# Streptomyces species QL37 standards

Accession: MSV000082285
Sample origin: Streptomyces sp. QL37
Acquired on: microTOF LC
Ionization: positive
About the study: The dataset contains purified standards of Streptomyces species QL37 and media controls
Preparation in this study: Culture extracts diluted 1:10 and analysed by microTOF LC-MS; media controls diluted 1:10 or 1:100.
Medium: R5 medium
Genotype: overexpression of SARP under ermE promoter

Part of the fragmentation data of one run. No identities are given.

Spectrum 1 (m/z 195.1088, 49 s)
(91.051,12.2)|(98.056,100.0)|(107.048,22.1)|(110.078,6.5)|(121.074,4.4)|(123.039,6.5)|(125.073,5.3)|(128.050,9.4)|(133.058,7.7)|(134.059,21.3)|(135.059,6.6)|(137.057,11.7)|(138.066,12.3)|(149.100,5.6)|(151.115,9.7)|(154.077,5.2)|(175.086,6.8)|(195.105,16.6)

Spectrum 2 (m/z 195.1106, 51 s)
(91.050,10.6)|(95.066,4.5)|(98.054,100.0)|(99.060,12.0)|(107.045,12.1)|(122.053,4.4)|(123.038,9.3)|(124.114,4.1)|(134.056,4.8)|(137.029,4.3)|(138.068,22.7)|(146.063,8.1)|(149.100,6.5)|(152.072,4.2)|(153.056,4.1)|(154.078,6.1)|(176.061,4.9)|(195.112,22.5)

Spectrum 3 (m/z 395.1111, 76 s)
(121.059,4.7)|(136.075,8.8)|(141.135,7.8)|(155.083,4.3)|(169.133,14.2)|(197.129,100.0)|(198.129,14.0)|(216.060,6.6)|(227.139,4.5)|(261.126,29.0)|(262.134,5.0)|(377.098,7.2)|(395.112,8.1)

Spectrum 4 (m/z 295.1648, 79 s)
(114.090,2.5)|(118.064,2.5)|(121.063,27.5)|(122.067,2.7)|(138.085,3.1)|(161.107,58.0)|(162.110,7.9)|(163.091,3.4)|(197.131,3.7)|(231.116,3.3)|(295.166,100.0)

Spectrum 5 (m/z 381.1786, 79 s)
(121.062,14.4)|(197.130,16.8)|(198.134,5.5)|(202.082,100.0)|(203.085,10.7)|(227.139,4.4)|(253.033,4.7)|(254.062,4.2)|(316.062,4.2)

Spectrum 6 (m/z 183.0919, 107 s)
(86.005,7.7)|(109.015,4.1)|(111.984,6.9)|(115.052,18.5)|(123.012,7.7)|(124.019,11.5)|(125.026,6.5)|(126.037,11.7)|(129.994,5.7)|(135.094,5.3)|(136.022,53.7)|(142.064,12.3)|(152.017,8.0)|(164.016,65.7)|(165.020,7.3)|(166.012,4.6)|(168.063,7.8)|(183.095,100.0)

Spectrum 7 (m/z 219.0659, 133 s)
(91.049,100.0)|(107.050,67.4)|(115.054,30.2)|(117.059,32.6)|(118.064,31.4)|(121.027,86.0)|(128.061,45.3)|(132.080,62.8)|(144.053,65.1)|(145.036,33.7)|(157.060,51.2)|(159.041,34.9)|(174.095,29.1)|(193.074,93.0)|(201.060,40.7)|(203.056,32.6)|(213.057,43.0)

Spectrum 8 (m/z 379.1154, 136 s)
(111.046,5.8)|(152.050,6.4)|(165.057,7.0)|(215.114,15.0)|(274.089,6.1)|(315.117,18.0)|(316.104,17.5)|(317.096,10.7)|(336.114,7.1)|(358.102,20.4)|(359.125,15.9)|(360.130,12.6)|(361.114,8.4)|(362.110,5.9)|(363.099,5.7)|(376.118,100.0)|(377.116,40.9)|(379.112,92.4)

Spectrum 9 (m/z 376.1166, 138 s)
(151.039,11.4)|(275.099,4.8)|(278.082,3.5)|(279.098,11.5)|(292.105,3.8)|(315.112,17.8)|(316.107,3.8)|(318.110,10.0)|(319.117,3.4)|(336.125,9.8)|(337.129,3.1)|(340.102,4.2)|(358.105,16.4)|(359.134,18.8)|(360.140,9.7)|(361.100,3.9)|(374.078,3.4)|(376.117,100.0)

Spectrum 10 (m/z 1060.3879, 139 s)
(318.112,35.6)|(319.111,10.0)|(336.126,19.6)|(337.121,6.0)|(354.133,100.0)|(355.137,19.8)|(356.141,4.1)

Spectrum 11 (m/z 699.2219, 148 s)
(303.105,6.7)|(319.099,5.2)|(346.073,62.6)|(347.077,8.6)|(348.083,5.0)|(349.092,4.6)|(359.092,100.0)|(360.096,34.8)|(361.106,73.2)|(362.109,12.8)|(363.104,10.2)|(364.098,4.3)|(377.101,4.6)

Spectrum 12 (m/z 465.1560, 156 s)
(243.084,6.2)|(289.084,19.8)|(290.091,5.4)|(291.106,8.5)|(303.107,19.9)|(304.107,70.1)|(305.113,22.7)|(311.091,6.5)|(315.111,7.6)|(316.101,9.3)|(317.083,18.0)|(319.096,100.0)|(320.101,13.3)|(321.109,10.5)|(335.093,8.5)|(378.154,5.7)|(422.201,8.5)|(465.156,21.6)
